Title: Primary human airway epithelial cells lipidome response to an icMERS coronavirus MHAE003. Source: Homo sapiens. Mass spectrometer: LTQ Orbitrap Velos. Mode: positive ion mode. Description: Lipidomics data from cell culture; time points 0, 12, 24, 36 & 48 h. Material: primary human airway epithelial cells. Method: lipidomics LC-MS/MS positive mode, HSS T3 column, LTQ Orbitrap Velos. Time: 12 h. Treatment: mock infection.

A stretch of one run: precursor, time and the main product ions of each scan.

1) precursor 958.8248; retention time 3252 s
top [>50%]: 940.9646 757.8298
high [15-50%]: 926.7816 901.0281 756.9379 437.7200
mid [4-15%]: 942.0680 899.0209 882.9602 864.9015 847.0854 633.5753 354.2068 349.0326

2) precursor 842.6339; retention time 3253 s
top [>50%]: 657.7947
high [15-50%]: 656.8153
mid [4-15%]: 825.0132 784.8077 655.8475 184.2056
low [<4%]: 730.8826 658.7839

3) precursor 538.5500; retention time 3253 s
top [>50%]: 521.5716
high [15-50%]: 520.7397
mid [4-15%]: 520.0399 505.2522
low [<4%]: 522.4672 482.4828 283.1963 282.3252

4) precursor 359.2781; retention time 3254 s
top [>50%]: 247.2247 135.0761
high [15-50%]: 303.3386
mid [4-15%]: 299.2994 295.7015 285.3545 263.9945 248.0857 205.2622 185.2232 157.1875 135.8243 113.0662 107.0747

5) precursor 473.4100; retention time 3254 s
top [>50%]: 417.4205 361.3876
high [15-50%]: 359.4430 249.2750 248.2904 135.0427
mid [4-15%]: 362.0995 202.2533 177.1130 137.0789 136.0693
low [<4%]: 418.3769 201.2513 117.1330

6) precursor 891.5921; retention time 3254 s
top [>50%]: 760.7959
high [15-50%]: 759.8008 631.7862
mid [4-15%]: 873.9263 758.8033
low [<4%]: 790.7953 761.6903 746.9004 583.2806

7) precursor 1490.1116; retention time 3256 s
top [>50%]: 758.8326 732.8170
mid [4-15%]: 1431.4270 941.9421 915.9618 772.8505 746.8764
low [<4%]: 733.8550

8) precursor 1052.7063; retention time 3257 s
top [>50%]: 1035.0372
high [15-50%]: 548.7574
mid [4-15%]: 890.8726 872.9818 728.7872 710.8856 566.8049 309.3810
low [<4%]: 1036.0406 1021.1552 530.8176

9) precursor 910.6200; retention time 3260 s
top [>50%]: 724.7604
high [15-50%]: 716.6824
mid [4-15%]: 893.0337 878.7970 852.9764 740.7797 725.8079 604.5804 390.4489
low [<4%]: 647.5912 644.4728 605.7654 583.7651 575.7767

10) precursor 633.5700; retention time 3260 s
top [>50%]: 615.7955 559.7281 347.4310
high [15-50%]: 577.6459 576.7357 558.7249 192.2322
mid [4-15%]: 366.4396 364.3658 326.6671 189.2433 176.1298 162.1991 145.1291

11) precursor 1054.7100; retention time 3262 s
top [>50%]: 1037.0271
mid [4-15%]: 1038.0052 1023.0577 997.0089 943.1016 892.9619 891.9050 874.9697 550.8492 549.8577 548.7828 269.3161
low [<4%]: 995.6962 713.0046

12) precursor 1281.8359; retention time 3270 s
top [>50%]: 758.9183
high [15-50%]: 1246.2396 1238.5292 1225.3781 1222.3291 1208.1874 1181.0864 1151.2384 1078.0803 991.1519 819.8877 786.9055 754.8055 702.6516

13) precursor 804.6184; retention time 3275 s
top [>50%]: 745.7386 619.7944 184.1860
high [15-50%]: 786.9210 605.8631
mid [4-15%]: 787.9218 746.9003 706.8146 649.6044 621.7239 549.7410 246.2313
low [<4%]: 663.1630 540.6205

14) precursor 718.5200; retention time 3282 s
top [>50%]: 577.7148 576.7145 184.1061
high [15-50%]: 185.0549
mid [4-15%]: 575.7656
low [<4%]: 700.8940 699.9655 660.6564 659.8478 476.5735 185.9243

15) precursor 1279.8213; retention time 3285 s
top [>50%]: 989.2152
high [15-50%]: 1220.1360 1140.3732 827.0487 758.7986 692.9761 412.7657
mid [4-15%]: 1243.6254 1166.6259 1037.9579 784.9060 436.2983 295.7224 292.1796

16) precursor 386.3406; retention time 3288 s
top [>50%]: 369.3514
high [15-50%]: 372.7054 371.6970 370.2201 340.6785 301.3548 183.1947 159.1442 145.1353 137.0806 109.1008
mid [4-15%]: 373.7433 199.1999

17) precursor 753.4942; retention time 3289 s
top [>50%]: 735.8231 694.7283 639.7062 612.8900 611.8792 412.7227
high [15-50%]: 736.7925 735.0009 697.8286 696.6871 695.8380 693.7362 690.9169 640.8131

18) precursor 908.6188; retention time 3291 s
top [>50%]: 890.9241 848.8732 603.8181
high [15-50%]: 880.1047 864.8882 863.9362 796.9568 722.8528 653.7253 648.8633 629.5768 600.5203 494.1263 390.4486

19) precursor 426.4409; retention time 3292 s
top [>50%]: 396.6503 356.6746 354.6533
high [15-50%]: 398.7216 391.6725 378.7262 371.2816 368.2043 351.6726 326.6643 266.2545 155.1969
mid [4-15%]: 350.3855 177.2233

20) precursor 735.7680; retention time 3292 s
top [>50%]: 184.0730
high [15-50%]: 369.3911 368.3885
mid [4-15%]: 186.0774 185.0765

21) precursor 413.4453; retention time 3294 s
top [>50%]: 394.6616
high [15-50%]: 371.3790
mid [4-15%]: 382.7292 302.3465 177.1767 171.1411
low [<4%]: 384.6710 339.3289 299.1343 291.7205

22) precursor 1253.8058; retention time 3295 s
top [>50%]: 1236.0991 1194.6533 716.8995 297.3077
high [15-50%]: 1237.0902 1222.4525 1221.8346 1069.4304 1062.0250 1022.2551 950.2854 758.6925 545.6109 544.6959

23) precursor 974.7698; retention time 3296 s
top [>50%]: 551.3276 495.2647
high [15-50%]: 439.2025
mid [4-15%]: 607.3894 383.1391 368.3877

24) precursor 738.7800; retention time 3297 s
top [>50%]: 597.4839 575.5018 164.0080 120.9659
high [15-50%]: 695.4608 679.4665 184.0731 146.9815
mid [4-15%]: 555.4741 533.4916 439.2225 368.3832 279.2675 109.1015

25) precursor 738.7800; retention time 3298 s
top [>50%]: 695.7255 679.6720
high [15-50%]: 597.6686
mid [4-15%]: 720.8597 682.7914 615.6730
low [<4%]: 696.5942 680.6799 624.6237 555.7791 164.0569

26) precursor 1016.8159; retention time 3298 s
top [>50%]: 309.2777 281.2470
high [15-50%]: 283.2628
mid [4-15%]: 614.2058 535.9944 527.8087 430.2472 366.9447 319.2780 307.2633 260.8663 258.8695 147.1567 106.9210

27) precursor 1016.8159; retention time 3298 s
top [>50%]: 999.0538 985.0480
high [15-50%]: 1001.2019 1000.0220 959.1517 904.9639 904.2155 768.9053 727.6342 649.6150 432.5300 430.3987 429.3234 412.3582

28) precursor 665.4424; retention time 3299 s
top [>50%]: 609.6461 608.6182
high [15-50%]: 648.7800 647.7766 646.9101 607.7565
mid [4-15%]: 630.8508 605.8741 581.7961 580.6872 553.6496 552.6647 524.7358 342.3870

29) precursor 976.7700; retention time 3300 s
top [>50%]: 309.2785 281.2471
high [15-50%]: 496.2671
mid [4-15%]: 553.3348 552.3309 497.2711 495.2649 440.2065 439.2008
low [<4%]: 609.3953 551.3276 441.2073 368.3830

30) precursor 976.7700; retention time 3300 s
top [>50%]: 609.6182 608.6360
high [15-50%]: 607.6280 552.5613
mid [4-15%]: 553.5258 551.5673
low [<4%]: 496.5447 495.4673

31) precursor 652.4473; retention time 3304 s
top [>50%]: 495.2649
high [15-50%]: 551.3278 439.2028
mid [4-15%]: 607.3901
low [<4%]: 383.1406

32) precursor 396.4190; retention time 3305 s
top [>50%]: 355.7110 291.3527 284.7510 268.2325 194.2399 183.2079 165.1427 109.1266
high [15-50%]: 380.1078 373.8282 320.8987 319.6702

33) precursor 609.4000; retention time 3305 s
top [>50%]: 553.5245
high [15-50%]: 552.5943
mid [4-15%]: 497.4579 496.4895
low [<4%]: 591.7612 590.7809 554.3599 551.6351

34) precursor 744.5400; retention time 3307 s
top [>50%]: 603.7240
mid [4-15%]: 602.7899 601.7255 184.1164
low [<4%]: 604.6992 185.0876

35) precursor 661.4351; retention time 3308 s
top [>50%]: 605.5856 203.2359
mid [4-15%]: 643.8159 549.5115
low [<4%]: 642.8476 606.4163

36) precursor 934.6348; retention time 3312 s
top [>50%]: 916.7710
high [15-50%]: 917.8933 902.9563 876.9282 874.8704 740.7424 629.6869 348.2986
mid [4-15%]: 859.0072 823.0055 748.7383 655.8818 611.7638 374.3797

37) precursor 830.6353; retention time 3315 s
top [>50%]: 771.8253 645.8406
high [15-50%]: 812.7894 772.9042 732.8442 575.7147 184.1750
mid [4-15%]: 813.8688 743.6935 718.8149 647.7702 644.9292 643.8574 631.8454

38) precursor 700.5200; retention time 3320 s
top [>50%]: 365.3849 364.3721
high [15-50%]: 682.7551 681.7453 366.3762 336.3638 335.3889
mid [4-15%]: 391.4211 390.4095 337.3572
low [<4%]: 559.6887

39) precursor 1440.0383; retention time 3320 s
top [>50%]: 184.0730
mid [4-15%]: 1407.0508 1402.0366 1298.8765 1298.0198 1247.0880 1162.8292 990.9387 571.7618 336.1768 185.0764
low [<4%]: 380.0859 203.0030 196.7771

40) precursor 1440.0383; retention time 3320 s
top [>50%]: 742.7336 601.7676
high [15-50%]: 965.2053 698.7216
mid [4-15%]: 785.8546 784.8951 721.8204 720.8972 719.8470 718.8751 364.4473
low [<4%]: 693.9015 603.3561 557.7557

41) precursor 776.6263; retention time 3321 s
top [>50%]: 184.0731
high [15-50%]: 186.0775 185.0768
mid [4-15%]: 187.0802 124.9999
low [<4%]: 95.0857

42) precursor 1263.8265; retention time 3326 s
top [>50%]: 1246.2118 1206.4351
high [15-50%]: 1245.5240 1204.0927 1152.1626 1079.2091 1008.6384 973.0956 953.6877 721.6475 652.4104 647.0142 629.9751 490.6739

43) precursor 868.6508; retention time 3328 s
top [>50%]: 851.0519 810.9473
high [15-50%]: 757.0388 683.6431
mid [4-15%]: 851.8799 809.8966 808.9285 756.0442 714.7754 673.4338 628.6630 603.8262 530.4478 184.1240

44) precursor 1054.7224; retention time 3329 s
top [>50%]: 568.7219
high [15-50%]: 893.0271 730.6583 550.7270
mid [4-15%]: 1036.9639 892.4261
low [<4%]: 942.1681 569.8470

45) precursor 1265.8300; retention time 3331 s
top [>50%]: 1249.3075 1248.4728 936.5303
high [15-50%]: 1212.2925 1206.1859 994.1877 973.1055 914.9540 901.9312 896.8020 892.2487 840.0048 580.5215 309.7480

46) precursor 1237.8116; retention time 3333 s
top [>50%]: 1220.2333 1053.1598 997.1765 940.7861
high [15-50%]: 1126.3367 1052.0005 947.2445 942.9357 887.0945 830.8394 812.8386 812.0015 773.6940 645.7202

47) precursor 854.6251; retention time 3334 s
top [>50%]: 836.8070 561.6841
high [15-50%]: 756.7382 702.7288 294.1750
mid [4-15%]: 614.5001 543.6933 280.2084 276.1271
low [<4%]: 837.5256 669.7406 364.3439 279.3420 246.1350

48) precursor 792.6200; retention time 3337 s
top [>50%]: 607.7809
high [15-50%]: 651.7401 612.8201 606.8193
mid [4-15%]: 630.9065 605.8007 184.1232
low [<4%]: 734.8829 614.8519

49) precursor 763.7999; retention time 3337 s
top [>50%]: 382.4038 184.0731
mid [4-15%]: 185.0768
low [<4%]: 186.0768

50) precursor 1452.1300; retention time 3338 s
top [>50%]: 734.8011 718.8241
mid [4-15%]: 1393.5778 917.9081 748.7934 735.8267 732.8308 719.7745 717.8956 716.8158
low [<4%]: 901.9379 736.8162 731.9147

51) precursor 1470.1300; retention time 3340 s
top [>50%]: 735.8146 734.8544
high [15-50%]: 749.8425 736.8138
mid [4-15%]: 1410.3989 918.8950 917.8561 748.8477
low [<4%]: 1411.5424 750.8845

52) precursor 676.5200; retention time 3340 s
top [>50%]: 366.4096 365.4297 364.4169
high [15-50%]: 658.7485 312.3891
mid [4-15%]: 657.8632
low [<4%]: 535.7177 392.4847 390.4550 367.2873 337.3941

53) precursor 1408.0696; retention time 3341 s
top [>50%]: 734.9069
high [15-50%]: 735.8681
mid [4-15%]: 1337.6174 1274.3104 1071.8737 922.1681 902.1437 810.9060 773.0065 760.6267 736.9213 707.7903 705.9082 691.0272

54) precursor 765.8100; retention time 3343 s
top [>50%]: 722.8303 706.7469 624.7573
high [15-50%]: 747.8563 707.7128 667.7386 580.8519 385.4474
mid [4-15%]: 748.7728 731.1476 721.6289 709.8400 708.4861 641.7705

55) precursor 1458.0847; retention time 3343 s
top [>50%]: 742.7961 734.8439
high [15-50%]: 736.9642 736.0417 721.7843 720.8914 716.8285 601.8639 575.7565
mid [4-15%]: 1190.3051 925.7095 921.3772 784.3698 720.1268

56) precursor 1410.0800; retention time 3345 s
top [>50%]: 858.9216 737.0262 735.9092 734.9668
high [15-50%]: 859.9017 784.9629 706.8237 692.8884 646.7645 309.8251
mid [4-15%]: 1392.7089 677.0211 556.7305 514.6719

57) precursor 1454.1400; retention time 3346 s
top [>50%]: 735.8002 734.8121 719.8158 718.8042
high [15-50%]: 720.8157
mid [4-15%]: 1394.4567 918.9060 917.9211 902.9551 749.7870 748.8385 736.8107 733.8514 732.8635

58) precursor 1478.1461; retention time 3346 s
top [>50%]: 744.8614 734.8348 718.8009
high [15-50%]: 760.8304 745.8646 735.8120 719.8341
mid [4-15%]: 1419.5430 917.8234 774.8053 761.8402 758.8547 748.8180 743.9128

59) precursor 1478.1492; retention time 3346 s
top [>50%]: 760.7672 744.8239 734.7777 718.8037
high [15-50%]: 758.8501 748.8062 743.8589 742.8200 735.8082
mid [4-15%]: 1419.5552 917.8677 774.8337 757.8851 719.8332

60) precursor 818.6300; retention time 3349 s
top [>50%]: 633.7905
mid [4-15%]: 800.8258 760.9312 632.7913 631.7737 184.1560
low [<4%]: 634.7654

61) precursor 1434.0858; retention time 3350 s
top [>50%]: 760.8897
high [15-50%]: 718.8904 716.8839
mid [4-15%]: 1408.9489 1260.3118 1220.5837 1058.8402 1056.9376 858.9329 761.7360 734.9072 717.9427 692.9019 620.2271

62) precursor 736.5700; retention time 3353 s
top [>50%]: 184.0730
high [15-50%]: 185.0767
mid [4-15%]: 186.0773
low [<4%]: 124.9996

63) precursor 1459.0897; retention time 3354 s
top [>50%]: 760.9368 718.8637
high [15-50%]: 744.8651 742.8632
mid [4-15%]: 884.9653 762.0323 756.9094 734.9936 732.9120 730.8396 716.8922 602.7884 589.7803 575.8335

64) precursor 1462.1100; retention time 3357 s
top [>50%]: 184.0728
high [15-50%]: 308.0654 104.1069
mid [4-15%]: 1298.4993 1263.2162 1262.4500 1169.6288 1135.3931 807.6969 495.0800 470.3942 228.0991 124.9993
low [<4%]: 157.9922

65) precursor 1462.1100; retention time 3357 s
top [>50%]: 884.8289
high [15-50%]: 885.8387 744.8217 718.8208
mid [4-15%]: 1347.5060 762.8164 761.8276 760.8768 745.6729 743.7350 719.8977 308.3233
low [<4%]: 1271.3539 902.1138

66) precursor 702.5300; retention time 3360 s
top [>50%]: 312.2610 311.2574
high [15-50%]: 391.2797 313.2641
mid [4-15%]: 392.2820 390.2769
low [<4%]: 684.5298 339.2873 293.3029 184.0713 135.1166 106.9247

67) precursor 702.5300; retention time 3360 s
top [>50%]: 392.4530 391.4376 390.4131
high [15-50%]: 684.7845 312.3665
mid [4-15%]: 683.8926 311.3736
low [<4%]: 393.4394

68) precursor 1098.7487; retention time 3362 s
top [>50%]: 612.8112
high [15-50%]: 937.1036 774.7783 594.7789
mid [4-15%]: 1081.2114 936.3456
low [<4%]: 613.5942

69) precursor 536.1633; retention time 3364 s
top [>50%]: 299.0618 281.0512
high [15-50%]: 415.0365 359.0287 344.9763 167.0554 149.0449
mid [4-15%]: 341.0177 340.3211 239.0948 223.0635 221.0841
low [<4%]: 503.1063 225.0426

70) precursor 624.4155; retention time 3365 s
top [>50%]: 606.6646
high [15-50%]: 607.6555 568.5701 566.8584 564.8891
mid [4-15%]: 592.7297 567.6161 553.9489 533.7938 530.8608 521.9605 483.6540 370.7404 182.1151

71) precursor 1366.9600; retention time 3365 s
top [>50%]: 1323.1655 1138.2380 1023.9297 810.8783 760.9869
high [15-50%]: 1354.7314 1350.7128 1304.4050 812.0229 756.8545 730.5110 720.3839 534.9529
mid [4-15%]: 1105.8185

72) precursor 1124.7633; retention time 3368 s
top [>50%]: 1066.0493 963.0010 822.4496 638.8657 483.7370
high [15-50%]: 1111.3271 1073.1254 1061.7605 982.4645 938.7438 875.0109 506.6085 309.3514 264.7246

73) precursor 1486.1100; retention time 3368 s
top [>50%]: 761.9363 744.8557
high [15-50%]: 1382.4449 884.7574 859.2074 786.8850 785.8954 762.8495 760.7421 756.9395 743.7910 742.8824 719.0608 362.7545

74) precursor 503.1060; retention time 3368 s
top [>50%]: 344.9757 299.0613 149.0446
high [15-50%]: 281.0507 221.0837 167.0552
mid [4-15%]: 415.0350 359.0280 341.0175 326.9654 283.0298 264.2686 239.0943
low [<4%]: 324.9858

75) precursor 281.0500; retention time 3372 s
top [>50%]: 281.0509
mid [4-15%]: 266.9990 265.0194
low [<4%]: 251.0026

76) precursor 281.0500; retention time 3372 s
top [>50%]: 263.3160
mid [4-15%]: 267.2899 225.1297 168.0157
low [<4%]: 242.2183 196.1102 185.2368 141.1052 133.0370 97.0776

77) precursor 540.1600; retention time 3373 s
top [>50%]: 301.0584 283.0480 149.0447
high [15-50%]: 419.0317 348.9712 346.9732 303.0560 302.0593 300.0616 299.0612 284.0486 169.0517 167.0552 151.0413

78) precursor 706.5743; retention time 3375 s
top [>50%]: 184.1230
mid [4-15%]: 184.8580
low [<4%]: 650.7122 649.7562

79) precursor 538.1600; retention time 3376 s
top [>50%]: 417.0347 301.0587 299.0617 283.0482 149.0448
high [15-50%]: 361.0262 346.9736 300.0622 282.0517 281.0510 167.0554 151.0415
mid [4-15%]: 416.0380 223.0649

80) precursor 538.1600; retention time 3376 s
top [>50%]: 521.2938
high [15-50%]: 505.3255
mid [4-15%]: 521.9243 283.2150 282.2032 281.2948
low [<4%]: 519.8637 504.2852

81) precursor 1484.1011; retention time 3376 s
top [>50%]: 761.9403 760.8681
mid [4-15%]: 1385.2521 1375.8271 1373.5195 1075.4670 843.4766 811.0597 784.8678 775.9552 763.7889 734.7952 601.7805 576.0175

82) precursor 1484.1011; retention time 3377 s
top [>50%]: 760.8549
high [15-50%]: 782.8386
mid [4-15%]: 1180.9847 1051.3848 811.9856 792.9240 783.8218 777.8715 762.7844 749.2881 736.8759 722.9187 721.8505 627.7874

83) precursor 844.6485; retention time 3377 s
top [>50%]: 659.8373
high [15-50%]: 826.9670 658.8351
mid [4-15%]: 786.8577 657.8729 184.1166
low [<4%]: 660.8064

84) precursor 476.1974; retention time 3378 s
top [>50%]: 299.0614 225.0426 221.0838 149.0447
high [15-50%]: 295.1024 281.0507 239.0943 167.0552
mid [4-15%]: 285.0097 227.0221 209.0106
low [<4%]: 369.1223 123.1170 109.1008

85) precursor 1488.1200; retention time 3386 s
top [>50%]: 911.9139 910.9133 885.9055 884.8280 787.8603
high [15-50%]: 789.0103 786.9061 770.5625 744.7934
mid [4-15%]: 883.9868 728.8243 718.8099 553.7461 308.3139

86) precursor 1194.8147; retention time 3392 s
top [>50%]: 841.4421 785.5778 729.4243
high [15-50%]: 897.5988 784.8885 731.6282 675.5635 619.4890
mid [4-15%]: 953.6887 899.9594 896.5472 843.8904 787.7234 563.3633

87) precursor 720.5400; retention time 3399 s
top [>50%]: 184.0731
high [15-50%]: 579.5244 185.0768
mid [4-15%]: 186.0772
low [<4%]: 578.5199 577.5174 124.9995 109.1010 95.0856

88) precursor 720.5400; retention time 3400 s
top [>50%]: 579.6890
high [15-50%]: 578.7291 184.1071
mid [4-15%]: 580.3505 577.6830 185.1063

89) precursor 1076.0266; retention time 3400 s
top [>50%]: 762.9202 761.7704 538.7799
high [15-50%]: 1063.1899 1058.0721 1052.2733 806.7990 791.3585 761.0425 734.6902 516.4635 487.4341 478.4524 289.3365

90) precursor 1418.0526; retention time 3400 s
top [>50%]: 719.8346 718.7190 700.7934 578.7334 577.7249
high [15-50%]: 942.1199 701.8455
mid [4-15%]: 968.0948 941.1486 365.4281 337.3886
low [<4%]: 1278.1569 721.0037 559.7251

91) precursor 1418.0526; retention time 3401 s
top [>50%]: 577.7103
high [15-50%]: 718.7551 700.7315
mid [4-15%]: 940.9690 718.1071 364.3989
low [<4%]: 967.1611 559.6465 390.3990 337.3885
